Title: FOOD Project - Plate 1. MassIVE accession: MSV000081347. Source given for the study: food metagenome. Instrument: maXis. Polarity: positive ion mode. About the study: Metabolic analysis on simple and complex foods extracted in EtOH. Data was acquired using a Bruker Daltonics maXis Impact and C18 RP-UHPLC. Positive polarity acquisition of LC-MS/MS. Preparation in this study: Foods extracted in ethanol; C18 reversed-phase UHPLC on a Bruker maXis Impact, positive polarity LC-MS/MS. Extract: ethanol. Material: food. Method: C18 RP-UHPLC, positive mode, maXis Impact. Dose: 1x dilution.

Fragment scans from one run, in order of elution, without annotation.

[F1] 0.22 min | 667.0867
{218.9845, 12}, {332.9637, 19}, {334.9591, 8}, {410.9217, 8}, {428.9330, 18}
{430.9291, 8}, {446.9422, 20}, {447.9457, 20}, {448.9445, 18}, {524.9025, 9}
{526.8981, 8}, {622.0292, 100}, {623.0311, 19}, {640.8834, 10}

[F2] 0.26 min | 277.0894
{82.9459, 2}, {86.0978, 4}, {104.1070, 5}, {158.0656, 3}, {161.0286, 2}
{162.0467, 3}, {176.0768, 9}, {177.0804, 2}, {186.0609, 6}, {194.0855, 2}
{204.0710, 17}, {205.0730, 3}, {221.0181, 21}, {277.0892, 100}

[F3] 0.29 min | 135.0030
{92.0249, 18}, {94.0406, 6}, {109.0511, 6}, {119.0355, 100}, {120.0376, 4}

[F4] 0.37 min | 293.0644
{131.0194, 22}, {133.0344, 30}, {135.0021, 19}, {139.0241, 13}, {147.0495, 16}
{157.0347, 63}, {158.0359, 13}, {175.0449, 100}, {176.0468, 13}, {177.0611, 21}
{192.9931, 13}, {193.0561, 53}, {203.0536, 33}, {221.0512, 15}

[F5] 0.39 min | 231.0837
{70.0673, 20}, {96.0795, 7}, {112.0505, 4}, {114.0549, 10}, {114.0916, 9}
{124.0779, 5}, {131.0187, 7}, {142.0862, 100}, {143.0898, 8}, {170.0813, 4}
{175.0435, 4}, {203.0402, 3}, {229.1537, 60}, {231.0838, 23}

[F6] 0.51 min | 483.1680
{113.0208, 6}, {185.0423, 11}, {231.0841, 13}, {275.0738, 100}, {276.0772, 11}
{277.0881, 18}

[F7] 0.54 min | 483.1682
{113.0211, 6}, {185.0418, 12}, {231.0836, 13}, {275.0733, 100}, {276.0767, 13}
{277.0881, 17}

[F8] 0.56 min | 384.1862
{86.0970, 61}, {87.1005, 4}, {110.0711, 3}, {132.1017, 100}, {133.1048, 5}
{174.0384, 3}, {176.0657, 13}, {267.0588, 6}

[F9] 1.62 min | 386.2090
{116.0708, 12}, {136.0598, 8}, {144.0802, 5}, {146.0601, 20}, {162.0767, 12}
{188.0708, 100}, {189.0737, 12}, {192.0505, 7}, {205.0965, 24}, {206.0674, 5}
{211.1559, 6}, {234.0619, 8}, {252.0732, 35}, {268.1425, 10}

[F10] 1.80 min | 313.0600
{112.9917, 8}, {116.0711, 9}, {131.0023, 51}, {149.0122, 70}, {167.0229, 41}
{180.0871, 100}, {181.0894, 11}, {193.0177, 38}, {211.0276, 60}, {212.0293, 7}
{221.0334, 11}, {239.0388, 11}, {257.0261, 8}, {313.0573, 8}

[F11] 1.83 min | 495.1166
{131.0014, 8}, {149.0127, 23}, {167.0256, 12}, {177.0061, 7}, {193.0162, 13}
{211.0297, 21}, {239.0255, 10}, {257.0355, 12}, {267.0541, 25}, {295.0500, 31}
{313.0587, 100}, {314.0533, 10}, {331.0693, 6}, {386.0540, 6}

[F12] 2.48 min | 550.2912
{84.0813, 23}, {110.0715, 68}, {129.1022, 100}, {143.1179, 15}, {181.1080, 43}
{209.1030, 73}, {210.1059, 9}, {290.1606, 19}, {308.1714, 22}, {432.2234, 12}
{441.2280, 24}, {441.7300, 13}, {490.7642, 11}, {550.2914, 21}

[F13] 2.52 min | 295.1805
{84.0814, 4}, {110.0713, 7}, {120.0808, 15}, {129.1021, 6}, {136.0616, 100}
{164.0928, 41}, {165.0951, 3}

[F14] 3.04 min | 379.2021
{70.0671, 4}, {72.0828, 11}, {84.0823, 4}, {86.0977, 7}, {103.0556, 5}
{110.0726, 11}, {120.0823, 100}, {121.0856, 8}, {129.1038, 39}, {157.0997, 12}
{175.1097, 7}, {177.1046, 14}, {205.0996, 16}, {231.1270, 4}

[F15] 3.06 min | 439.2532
{70.0674, 30}, {84.0467, 11}, {84.0822, 26}, {86.0981, 56}, {110.0727, 57}
{120.0826, 59}, {129.1037, 100}, {136.0774, 18}, {156.0793, 26}, {159.1150, 18}
{171.1136, 12}, {200.1403, 11}, {226.1576, 15}, {230.1168, 23}

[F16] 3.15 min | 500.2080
{86.0962, 5}, {120.0794, 100}, {121.0825, 10}, {129.1007, 8}, {133.0591, 7}
{136.0741, 48}, {137.0771, 5}, {148.0741, 5}, {177.1001, 31}, {193.0944, 11}
{205.0946, 22}, {221.0894, 20}, {280.1260, 12}, {319.1355, 5}

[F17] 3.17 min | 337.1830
{84.0802, 3}, {86.0955, 4}, {110.0695, 6}, {114.1008, 4}, {119.0477, 9}
{120.0797, 4}, {129.1007, 8}, {131.1283, 3}, {147.0424, 17}, {175.0365, 56}
{176.0399, 5}, {207.0625, 100}, {208.0659, 9}, {337.1826, 9}

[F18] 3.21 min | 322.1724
{72.0809, 24}, {103.0536, 4}, {110.0699, 7}, {120.0795, 80}, {121.0829, 6}
{129.1010, 100}, {130.1037, 6}, {157.0958, 5}, {166.0842, 19}

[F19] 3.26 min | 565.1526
{295.0587, 27}, {325.0688, 53}, {337.0686, 39}, {349.0682, 38}, {379.0795, 100}
{391.0796, 52}, {397.0898, 29}, {409.0899, 70}, {427.1005, 39}, {433.0891, 34}
{451.1001, 27}, {469.1106, 29}, {511.1211, 40}, {529.1328, 25}

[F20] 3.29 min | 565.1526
{129.1017, 30}, {295.0584, 29}, {325.0695, 52}, {337.0690, 41}, {349.0688, 43}
{379.0796, 97}, {391.0795, 65}, {409.0898, 100}, {427.1005, 69}, {433.0905, 36}
{481.1113, 35}, {493.1101, 29}, {511.1218, 61}, {529.1333, 42}

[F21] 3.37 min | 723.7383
{70.0675, 12}, {84.0827, 14}, {86.0986, 10}, {101.0732, 9}, {120.0827, 15}
{129.1043, 14}, {147.0793, 22}, {226.1221, 20}, {244.1331, 100}, {245.1365, 14}
{340.1665, 12}, {523.3813, 10}, {551.3763, 42}, {552.3788, 13}

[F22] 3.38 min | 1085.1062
{147.0786, 11}, {244.1331, 88}, {245.1364, 11}, {354.1831, 10}, {551.3760, 35}
{552.3783, 11}, {569.2794, 10}, {812.4052, 13}, {963.0430, 18}, {963.5436, 17}
{964.0457, 11}, {1017.6417, 23}, {1018.6452, 14}, {1085.1083, 100}

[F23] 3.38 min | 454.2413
{86.0984, 11}, {110.0740, 10}, {129.1055, 11}, {147.0466, 100}, {163.0418, 67}
{204.1052, 87}, {205.1083, 13}, {234.1164, 27}, {275.1796, 11}, {292.2072, 20}
{308.2026, 59}, {437.2151, 37}, {438.2180, 12}, {454.2417, 32}

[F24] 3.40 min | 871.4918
{129.1073, 37}, {226.1264, 68}, {355.1740, 39}, {483.2381, 50}, {509.3334, 34}
{551.3861, 100}, {552.3895, 34}, {776.5065, 33}, {820.5968, 35}, {820.7676, 49}
{820.9309, 53}, {821.1013, 56}, {821.2661, 47}, {821.4340, 32}

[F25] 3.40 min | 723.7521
{70.0690, 39}, {84.0845, 100}, {86.0999, 37}, {120.0851, 79}, {129.1070, 93}
{244.1374, 67}, {244.1741, 66}, {703.3696, 53}, {703.5120, 55}, {703.6561, 65}
{703.7999, 63}, {703.9428, 75}, {704.0865, 62}, {704.2277, 42}

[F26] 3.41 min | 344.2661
{70.0697, 4}, {72.0844, 21}, {86.0999, 100}, {87.1025, 6}, {132.1063, 6}
{183.1552, 7}, {185.1715, 60}, {186.1741, 5}, {213.1670, 11}, {231.1790, 17}

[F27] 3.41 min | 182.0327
{136.0792, 3}, {139.0133, 20}, {150.0053, 13}, {167.0100, 100}, {168.0129, 6}
{169.0038, 4}, {182.0320, 22}

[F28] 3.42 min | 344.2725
{70.0703, 8}, {72.0852, 18}, {86.1015, 100}, {87.1042, 5}, {132.1088, 7}
{183.1589, 12}, {185.1748, 46}, {186.1785, 4}, {213.1706, 10}, {231.1830, 12}
{245.1981, 4}

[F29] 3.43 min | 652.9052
{70.0695, 16}, {86.1019, 53}, {110.0771, 19}, {129.1090, 24}, {133.0681, 28}
{184.1183, 16}, {200.1510, 15}, {212.1142, 100}, {246.1572, 22}, {280.1802, 22}
{325.2049, 30}, {440.2371, 27}, {457.2651, 52}, {636.3816, 35}

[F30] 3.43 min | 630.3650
{70.0703, 32}, {72.0855, 19}, {84.0859, 41}, {86.1015, 51}, {110.0768, 19}
{120.0874, 52}, {129.1092, 85}, {136.0828, 100}, {143.1257, 23}, {165.0641, 40}
{182.0913, 90}, {239.1160, 36}, {244.1421, 51}, {244.1771, 19}

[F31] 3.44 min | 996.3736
{70.0703, 10}, {84.0859, 14}, {86.1015, 55}, {101.0766, 12}, {129.1092, 100}
{145.0681, 10}, {200.1497, 9}, {984.7315, 10}, {984.9393, 13}, {985.1363, 21}
{985.3367, 20}, {985.5360, 21}, {985.7346, 15}, {985.9372, 11}

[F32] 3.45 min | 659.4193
{86.1022, 68}, {129.1099, 72}, {157.1064, 38}, {185.1752, 39}, {213.1720, 43}
{226.1318, 100}, {244.1427, 70}, {315.2215, 38}, {325.2057, 38}, {335.2019, 49}
{343.2197, 44}, {363.1987, 53}, {456.3093, 38}, {650.3656, 75}

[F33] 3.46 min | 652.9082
{70.0703, 36}, {84.0854, 31}, {86.1020, 100}, {110.0776, 39}, {116.0773, 38}
{120.0874, 48}, {129.1097, 99}, {133.0680, 34}, {136.0836, 30}, {201.1346, 41}
{212.1160, 99}, {226.1320, 35}, {457.2681, 50}, {636.3815, 42}

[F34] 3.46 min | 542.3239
{70.0707, 34}, {84.0865, 15}, {86.1018, 42}, {120.0881, 20}, {129.1099, 53}
{136.0842, 27}, {155.0906, 28}, {199.1923, 20}, {200.1513, 18}, {207.1240, 17}
{213.0990, 21}, {230.1267, 100}, {268.1808, 17}, {351.2227, 19}

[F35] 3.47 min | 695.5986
{70.0709, 29}, {84.0865, 30}, {86.1019, 46}, {110.0777, 24}, {120.0879, 45}
{129.1095, 55}, {130.0727, 21}, {132.0889, 23}, {159.1009, 100}, {160.1036, 16}
{216.1240, 15}, {226.1678, 15}, {244.1794, 19}, {343.2192, 22}

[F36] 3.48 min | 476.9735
{70.0696, 15}, {84.0490, 15}, {84.0855, 17}, {86.1014, 18}, {120.0870, 100}
{129.1090, 49}, {159.1209, 51}, {169.1424, 38}, {197.1133, 17}, {299.7025, 14}
{342.2662, 13}, {370.2633, 13}, {402.2655, 28}, {443.2827, 13}

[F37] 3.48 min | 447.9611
{70.0703, 15}, {84.0492, 12}, {84.0853, 16}, {86.1014, 28}, {101.0759, 11}
{120.0868, 100}, {129.1091, 43}, {143.1248, 10}, {169.1423, 31}, {197.1138, 14}
{197.1387, 14}, {285.1704, 13}, {402.2655, 23}, {410.2723, 11}

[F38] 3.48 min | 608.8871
{86.1011, 60}, {110.0773, 60}, {116.0759, 38}, {120.0871, 58}, {129.1092, 100}
{136.0828, 42}, {157.1051, 51}, {187.1166, 62}, {213.1694, 37}, {226.1300, 90}
{244.1415, 66}, {335.1990, 52}, {363.1938, 60}, {549.3056, 72}

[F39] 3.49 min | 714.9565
{70.0701, 20}, {84.0859, 35}, {86.1015, 40}, {120.0866, 41}, {129.1086, 100}
{159.1208, 31}, {212.1132, 89}, {325.2043, 32}, {440.2362, 23}, {457.2646, 69}
{598.3959, 29}, {621.9022, 20}, {622.4033, 21}, {714.9576, 90}

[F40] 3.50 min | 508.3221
{70.0692, 32}, {84.0850, 18}, {86.1011, 23}, {101.0756, 17}, {120.0860, 100}
{129.1079, 73}, {169.1408, 67}, {197.1372, 31}, {242.1600, 25}, {272.1719, 49}
{285.1672, 16}, {299.1880, 13}, {370.2241, 16}, {398.2565, 13}

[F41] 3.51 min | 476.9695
{70.0695, 35}, {84.0487, 17}, {84.0850, 25}, {86.1009, 33}, {110.0766, 23}
{120.0857, 100}, {129.1079, 65}, {159.1197, 39}, {169.1409, 44}, {183.1570, 12}
{197.1118, 19}, {197.1368, 19}, {402.2637, 20}, {443.2790, 13}

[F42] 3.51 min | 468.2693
{145.0345, 20}, {147.0503, 70}, {177.0622, 100}, {178.0658, 11}, {204.1103, 65}
{205.1137, 10}, {248.1385, 22}, {275.1869, 9}, {292.2144, 17}, {322.2265, 48}
{323.2293, 10}, {451.2422, 34}, {452.2457, 11}, {468.2693, 33}

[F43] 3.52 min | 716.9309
{70.0687, 22}, {84.0851, 48}, {86.1005, 54}, {120.0863, 58}, {129.1078, 100}
{133.0669, 21}, {136.0818, 19}, {212.1117, 52}, {216.1320, 30}, {226.1636, 20}
{244.1753, 28}, {325.2000, 24}, {457.2608, 53}, {714.9516, 31}

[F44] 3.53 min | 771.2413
{175.0453, 12}, {207.0723, 100}, {208.0758, 12}, {301.0808, 8}, {337.0823, 5}
{367.0938, 6}, {369.1312, 10}, {391.0947, 5}, {615.1715, 6}, {651.1940, 7}
{681.2048, 6}, {705.2075, 12}, {735.2195, 8}, {753.2304, 6}

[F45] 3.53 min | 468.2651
{110.0748, 12}, {120.0849, 16}, {129.1066, 12}, {136.0806, 13}, {145.0332, 25}
{147.0493, 72}, {177.0606, 100}, {178.0635, 12}, {204.1087, 60}, {248.1350, 18}
{292.2137, 17}, {322.2237, 46}, {451.2390, 35}, {468.2657, 27}

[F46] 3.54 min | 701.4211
{70.0681, 39}, {84.0846, 86}, {86.1003, 65}, {116.0744, 48}, {120.0847, 100}
{129.1069, 91}, {147.1175, 28}, {196.0676, 25}, {212.1098, 60}, {213.0932, 33}
{226.1621, 35}, {230.1214, 37}, {244.1737, 69}, {439.2489, 28}

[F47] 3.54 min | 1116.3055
{147.0814, 40}, {257.1336, 65}, {258.1169, 52}, {275.1447, 67}, {385.1957, 43}
{386.1807, 30}, {403.2076, 52}, {531.2692, 60}, {551.3849, 68}, {840.4890, 100}
{841.4904, 46}, {1017.6591, 61}, {1018.6625, 33}, {1114.5981, 55}

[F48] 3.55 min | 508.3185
{70.0688, 27}, {84.0842, 23}, {86.1006, 61}, {101.0745, 15}, {110.0751, 40}
{120.0850, 100}, {129.1070, 82}, {136.0801, 27}, {159.0973, 18}, {166.0930, 31}
{169.1400, 29}, {197.1369, 16}, {239.1257, 14}, {272.1690, 18}

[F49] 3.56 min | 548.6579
{84.0836, 7}, {86.0991, 14}, {120.0842, 100}, {121.0870, 8}, {129.1056, 31}
{173.1333, 8}, {175.0760, 7}, {203.0717, 7}, {219.1551, 37}, {226.1251, 8}
{237.1405, 9}, {244.1348, 15}, {411.2456, 11}, {428.2726, 21}

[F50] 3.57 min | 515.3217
{70.0686, 63}, {84.0832, 23}, {86.0993, 73}, {120.0839, 89}, {129.1060, 100}
{136.0798, 17}, {169.1380, 75}, {183.1543, 22}, {188.0756, 22}, {197.1339, 35}
{242.1577, 23}, {272.1680, 54}, {370.2560, 22}, {460.2742, 25}

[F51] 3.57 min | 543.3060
{70.0680, 7}, {86.0992, 13}, {110.0740, 4}, {120.0842, 10}, {129.1060, 10}
{130.0682, 18}, {159.0957, 8}, {187.1125, 100}, {188.1156, 9}, {227.0865, 8}
{244.1147, 34}, {245.1174, 6}, {285.1389, 5}, {357.2025, 3}

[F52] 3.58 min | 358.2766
{86.0986, 100}, {87.1018, 6}, {132.1056, 6}, {199.1839, 37}, {200.1885, 3}
{227.1791, 4}, {245.1913, 17}

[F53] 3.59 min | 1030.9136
{147.0793, 34}, {211.1481, 20}, {228.1388, 19}, {257.1295, 57}, {258.1136, 58}
{275.1402, 81}, {374.2105, 20}, {438.2801, 26}, {551.3767, 39}, {582.3005, 20}
{584.3524, 100}, {585.3555, 30}, {1017.6417, 34}, {1018.6458, 19}

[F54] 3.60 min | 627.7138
{86.0987, 31}, {101.0735, 21}, {131.1206, 24}, {159.0947, 23}, {188.0742, 100}
{205.1012, 45}, {228.1394, 25}, {242.1545, 76}, {315.1516, 60}, {316.1363, 48}
{333.1624, 28}, {370.1795, 42}, {456.2539, 25}, {584.2800, 21}

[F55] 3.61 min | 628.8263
{86.0983, 26}, {101.0726, 22}, {131.1196, 21}, {159.0939, 25}, {188.0730, 100}
{205.0998, 41}, {228.1373, 24}, {242.1530, 73}, {259.1434, 21}, {315.1493, 55}
{316.1347, 44}, {333.1604, 24}, {370.1772, 47}, {456.2518, 26}

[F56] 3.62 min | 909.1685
{219.1368, 97}, {226.1216, 52}, {340.1653, 29}, {355.1660, 36}, {445.2920, 24}
{467.2682, 24}, {483.2264, 51}, {509.3212, 38}, {509.8235, 25}, {551.3745, 100}
{552.3768, 32}, {776.4896, 28}, {800.4266, 31}, {889.5761, 23}

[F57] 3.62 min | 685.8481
{101.0725, 27}, {188.0729, 75}, {200.1419, 100}, {205.0995, 37}, {228.1371, 72}
{315.1493, 54}, {316.1344, 52}, {333.1608, 35}, {343.1667, 26}, {356.1979, 58}
{370.1769, 38}, {455.2677, 21}, {570.2974, 22}, {584.2757, 20}

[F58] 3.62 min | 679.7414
{70.0666, 29}, {84.0461, 35}, {86.0980, 61}, {129.1040, 48}, {186.1265, 49}
{199.1832, 89}, {219.1365, 54}, {226.1215, 77}, {227.1068, 30}, {227.1788, 29}
{340.1652, 30}, {355.1676, 31}, {483.2270, 27}, {551.3752, 100}

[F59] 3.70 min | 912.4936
{219.1330, 7}, {226.1171, 13}, {229.1539, 100}, {230.1568, 13}, {340.1605, 7}
{355.1610, 10}, {467.2610, 5}, {483.2179, 15}, {509.3141, 7}, {551.3655, 23}
{552.3682, 8}, {582.2868, 9}, {776.4759, 5}, {889.5591, 5}

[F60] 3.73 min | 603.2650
{86.0965, 6}, {110.0697, 4}, {120.0796, 7}, {129.1012, 9}, {227.0559, 7}
{245.0669, 29}, {246.0726, 4}, {263.0779, 75}, {264.0825, 8}, {281.0880, 6}
{415.1609, 100}, {416.1643, 21}, {417.1640, 5}, {433.1724, 4}

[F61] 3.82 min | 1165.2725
{240.0953, 39}, {257.1209, 49}, {276.1313, 36}, {277.1156, 37}, {294.1412, 60}
{422.1970, 40}, {551.3593, 89}, {582.2789, 33}, {678.3113, 57}, {963.5149, 42}
{987.5172, 100}, {988.5151, 51}, {1017.6113, 75}, {1018.6100, 39}

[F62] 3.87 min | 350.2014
{72.0796, 13}, {81.0717, 4}, {103.0532, 3}, {120.0786, 100}, {121.0820, 7}
{129.1004, 44}, {139.1086, 8}, {194.1141, 32}, {195.1154, 3}, {202.1067, 7}

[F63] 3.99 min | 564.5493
{72.0808, 25}, {110.0695, 42}, {129.1000, 22}, {155.0796, 36}, {173.1261, 26}
{200.0998, 49}, {211.1039, 24}, {212.1000, 60}, {228.1309, 100}, {266.1564, 32}
{343.1389, 24}, {348.1821, 33}, {426.1754, 34}, {476.2751, 28}

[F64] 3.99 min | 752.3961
{117.1008, 11}, {129.1006, 10}, {200.1357, 15}, {211.1044, 13}, {212.1003, 13}
{228.1309, 100}, {229.1340, 11}, {266.1569, 7}, {315.1437, 8}, {327.1980, 22}
{348.1822, 9}, {426.1756, 7}, {613.3340, 8}, {643.6686, 7}

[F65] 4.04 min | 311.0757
{92.0484, 22}, {108.0429, 37}, {127.0484, 4}, {141.0513, 3}, {154.0587, 12}
{155.0660, 9}, {156.0091, 44}, {156.0743, 100}, {157.0774, 7}, {173.0552, 7}
{218.0198, 8}, {230.0766, 5}, {245.0992, 14}, {311.0762, 19}

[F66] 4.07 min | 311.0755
{92.0482, 24}, {108.0427, 40}, {127.0477, 4}, {141.0504, 4}, {154.0586, 13}
{155.0661, 10}, {156.0092, 41}, {156.0743, 100}, {157.0777, 7}, {173.0555, 8}
{218.0193, 7}, {230.0760, 5}, {245.0995, 12}, {311.0756, 16}

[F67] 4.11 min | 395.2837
{145.0623, 30}, {147.0775, 49}, {159.0783, 17}, {173.0934, 18}, {175.0727, 37}
{201.0866, 100}, {202.0938, 19}, {215.1401, 17}, {243.1696, 27}, {271.1635, 93}
{272.1659, 16}, {342.2394, 75}, {343.2400, 16}, {359.2639, 45}

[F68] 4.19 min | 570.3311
{86.0956, 4}, {104.1055, 29}, {129.1000, 4}, {184.0705, 100}, {185.0750, 6}
{258.1062, 4}, {412.2020, 7}, {452.2350, 6}, {534.3057, 7}, {535.3140, 3}
{552.3199, 13}, {570.3314, 16}

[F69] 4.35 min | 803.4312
{159.0886, 32}, {187.1047, 46}, {233.1602, 14}, {244.1035, 22}, {261.1557, 21}
{329.1918, 11}, {357.1861, 20}, {391.1702, 22}, {476.2579, 15}, {504.2523, 100}
{505.2552, 30}, {589.3406, 26}, {617.3337, 38}, {618.3381, 18}

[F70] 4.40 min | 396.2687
{97.0834, 3}, {117.0672, 4}, {138.1256, 8}, {139.0763, 3}, {264.2305, 4}
{282.1668, 3}, {292.2230, 21}, {293.2253, 6}, {308.2203, 8}, {310.2312, 16}
{311.2414, 3}, {342.2364, 5}, {394.2486, 5}, {396.2681, 100}

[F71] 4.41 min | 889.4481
{86.0945, 21}, {101.0693, 17}, {120.0797, 19}, {217.1255, 18}, {226.1146, 81}
{243.1385, 23}, {257.1200, 20}, {339.1961, 24}, {354.1711, 61}, {451.2186, 24}
{598.2905, 21}, {608.8167, 73}, {609.3217, 34}, {889.4530, 100}

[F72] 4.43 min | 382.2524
{138.1247, 34}, {164.1421, 4}, {221.1212, 5}, {222.1448, 5}, {292.2271, 9}
{306.2039, 4}, {336.2499, 8}, {364.2415, 33}, {365.2424, 8}, {382.2522, 100}

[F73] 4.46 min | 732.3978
{86.0949, 18}, {120.0793, 15}, {159.0890, 58}, {233.1601, 29}, {244.1042, 48}
{261.1568, 40}, {334.1507, 13}, {357.1868, 28}, {391.1689, 32}, {476.2574, 16}
{504.2530, 100}, {505.2552, 32}, {589.3400, 21}, {617.3371, 30}

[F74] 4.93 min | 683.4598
{351.2085, 82}, {352.2119, 20}, {353.2241, 100}, {354.2273, 20}

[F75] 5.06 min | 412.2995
{118.0840, 36}, {119.0875, 5}, {138.1257, 24}, {210.1447, 7}, {292.2218, 15}
{293.2169, 3}, {310.2308, 12}, {311.2333, 3}, {364.2791, 29}, {365.2842, 5}
{392.2748, 19}, {393.2767, 4}, {396.2694, 4}, {410.2842, 100}

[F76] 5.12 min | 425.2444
{136.0595, 16}, {138.1257, 100}, {139.1279, 10}, {292.2241, 21}, {310.2337, 29}
{335.2134, 41}, {336.2201, 10}, {378.2931, 46}, {379.2984, 7}, {396.2682, 8}
{406.2872, 39}, {407.2929, 12}, {423.2285, 11}, {425.2447, 35}

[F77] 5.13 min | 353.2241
{81.0697, 5}, {95.0483, 3}, {123.1137, 3}, {133.0992, 3}, {137.0931, 4}
{247.0790, 5}, {265.1420, 4}, {287.1100, 3}, {351.1736, 34}, {351.2086, 58}
{353.2249, 100}

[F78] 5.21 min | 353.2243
{81.0690, 2}, {211.0612, 1}, {217.0716, 1}, {229.0709, 6}, {230.0764, 1}
{247.0809, 11}, {248.0848, 2}, {251.0739, 1}, {258.0708, 2}, {276.0819, 2}
{335.2128, 2}, {351.1812, 3}, {351.2079, 4}, {353.2246, 100}

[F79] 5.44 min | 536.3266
{86.0965, 4}, {104.1054, 13}, {146.9799, 4}, {184.0707, 100}, {185.0729, 5}
{258.1069, 3}, {475.2377, 6}, {518.3166, 18}, {519.3201, 4}

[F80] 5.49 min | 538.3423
{86.0957, 3}, {104.1061, 23}, {124.9971, 6}, {184.0706, 100}, {185.0732, 7}
{258.1074, 3}, {518.3168, 14}, {519.3181, 4}, {520.3301, 3}, {538.3432, 15}

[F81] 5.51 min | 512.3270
{86.0956, 4}, {104.1055, 25}, {124.9978, 5}, {184.0705, 100}, {185.0741, 6}
{258.1067, 3}, {311.2535, 3}, {494.3180, 7}, {512.3278, 35}

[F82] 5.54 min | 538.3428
{86.0953, 4}, {104.1056, 26}, {124.9982, 5}, {184.0705, 100}, {185.0742, 6}
{520.3331, 5}, {538.3431, 31}

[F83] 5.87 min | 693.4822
{335.2148, 60}, {336.2184, 12}, {381.2561, 100}, {382.2596, 23}

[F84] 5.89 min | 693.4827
{333.1996, 5}, {335.2149, 44}, {336.2173, 9}, {337.2285, 4}, {381.2562, 100}
{382.2598, 22}

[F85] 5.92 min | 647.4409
{333.1992, 4}, {335.2150, 100}, {336.2182, 20}, {337.2302, 28}, {338.2339, 4}

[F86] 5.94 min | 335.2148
{81.0697, 7}, {93.0685, 5}, {95.0849, 6}, {107.0847, 5}, {109.0978, 6}
{131.0854, 5}, {223.0961, 11}, {241.1076, 34}, {242.1121, 5}, {257.1010, 5}
{259.1176, 100}, {260.1210, 15}, {280.2314, 6}, {335.2145, 50}

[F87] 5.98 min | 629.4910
{95.0845, 4}, {99.0792, 4}, {113.0946, 8}, {137.1306, 4}, {147.1147, 4}
{149.1305, 4}, {163.1460, 4}, {243.2071, 4}, {261.2176, 7}, {279.2281, 100}
{280.2314, 20}, {297.2383, 22}, {298.2415, 4}, {315.2487, 8}

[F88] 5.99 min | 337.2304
{81.0670, 1}, {95.0846, 2}, {109.1000, 1}, {121.1011, 1}, {149.1310, 1}
{209.1111, 1}, {223.0910, 1}, {241.1072, 2}, {242.1109, 1}, {259.1183, 9}
{260.1184, 3}, {294.2388, 1}, {335.2147, 21}, {337.2306, 100}

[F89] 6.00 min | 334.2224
{81.0698, 11}, {95.0847, 12}, {109.0988, 9}, {195.0975, 10}, {211.0616, 15}
{217.0712, 14}, {229.0701, 42}, {231.0876, 24}, {241.1075, 10}, {247.0824, 100}
{248.0850, 10}, {259.1181, 37}, {261.0957, 14}, {294.2378, 21}

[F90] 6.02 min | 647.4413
{335.2149, 100}, {336.2181, 19}, {337.2299, 27}, {338.2335, 3}

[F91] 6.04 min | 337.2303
{81.0700, 3}, {95.0824, 2}, {195.0972, 2}, {217.0710, 3}, {242.0755, 2}
{259.0798, 6}, {260.0859, 2}, {277.0916, 4}, {294.2382, 2}, {335.2152, 52}
{337.2307, 100}
